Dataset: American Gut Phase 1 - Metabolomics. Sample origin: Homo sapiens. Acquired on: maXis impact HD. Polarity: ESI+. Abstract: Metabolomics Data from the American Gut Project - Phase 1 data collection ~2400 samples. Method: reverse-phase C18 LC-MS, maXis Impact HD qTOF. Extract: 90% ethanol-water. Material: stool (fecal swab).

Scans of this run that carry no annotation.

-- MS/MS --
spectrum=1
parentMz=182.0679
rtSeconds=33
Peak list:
165.0534(72.3)
147.0437(13.1)
137.0786(4.2)
136.0749(100.0)
123.0436(35.1)
119.0485(16.7)
91.0534(4.9)

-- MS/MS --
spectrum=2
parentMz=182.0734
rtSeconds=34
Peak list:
165.0539(77.4)
147.0450(9.1)
137.0777(4.8)
136.0751(100.0)
123.0442(26.0)
119.0489(12.9)
91.0540(4.3)

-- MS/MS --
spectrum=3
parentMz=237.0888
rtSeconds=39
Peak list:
237.0866(100.0)
235.0505(5.8)
221.1128(5.6)
220.1216(6.0)
213.0298(5.8)
195.1623(8.1)
192.1245(6.4)
191.0845(11.0)
163.0678(5.6)
132.1018(6.8)

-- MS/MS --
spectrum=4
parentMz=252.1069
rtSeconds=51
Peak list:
235.1118(4.2)
219.0902(4.2)
217.0977(4.8)
158.0727(5.2)
137.0453(100.0)
136.0618(73.1)
117.0551(9.3)

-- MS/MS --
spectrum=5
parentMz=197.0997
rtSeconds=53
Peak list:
197.0984(98.6)
181.0911(5.6)
178.0847(5.6)
170.0822(8.2)
152.0725(11.7)
133.0745(8.4)
101.0570(38.0)
97.0488(10.9)
96.0448(100.0)
83.0486(21.5)

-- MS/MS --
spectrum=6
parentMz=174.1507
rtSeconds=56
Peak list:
146.0831(57.0)
143.0796(39.5)
132.0067(40.7)
130.0856(100.0)
128.0664(25.6)
125.0659(36.0)
118.0286(25.6)
113.0931(33.7)
109.0638(26.7)
87.9544(31.4)

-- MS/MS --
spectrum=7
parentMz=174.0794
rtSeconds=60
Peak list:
174.0785(100.0)
156.9992(37.3)
156.1038(32.0)
156.0693(56.0)
146.0806(58.7)
118.9209(29.3)
115.0411(44.0)
112.9894(34.7)
109.0278(33.3)
84.0794(37.3)

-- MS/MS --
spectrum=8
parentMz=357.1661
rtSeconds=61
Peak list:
357.1704(5.2)
192.0895(15.0)
167.0908(5.1)
166.0853(100.0)
149.0596(9.6)
146.0801(9.8)
120.0807(49.0)

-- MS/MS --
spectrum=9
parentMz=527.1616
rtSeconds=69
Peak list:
311.0688(14.0)
276.0766(30.6)
275.0732(100.0)
253.0615(14.9)
240.0950(13.4)
166.0853(52.0)
159.0266(83.2)
152.0538(14.9)
137.0377(14.6)
132.1086(13.1)

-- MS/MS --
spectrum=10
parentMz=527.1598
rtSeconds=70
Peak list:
275.0759(100.0)
272.1108(14.5)
268.0981(11.3)
184.1030(11.9)
166.0835(21.1)
159.0280(92.9)
152.0542(22.4)
138.0534(16.4)
137.0485(20.3)
120.0782(13.2)

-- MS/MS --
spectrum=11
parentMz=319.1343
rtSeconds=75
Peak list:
319.1343(100.0)
317.1264(18.9)
267.8795(12.6)
229.1129(12.3)
197.0986(13.5)
191.1060(11.6)
190.0137(18.6)
157.1311(14.8)
148.0758(12.6)
143.1222(12.0)

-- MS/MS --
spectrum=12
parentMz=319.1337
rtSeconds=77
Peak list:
319.1371(100.0)
317.2192(13.1)
284.0983(11.1)
252.0615(11.1)
185.1285(9.7)
147.0764(11.1)
146.0280(19.7)
130.0489(13.4)
110.0674(16.6)
101.0672(9.7)
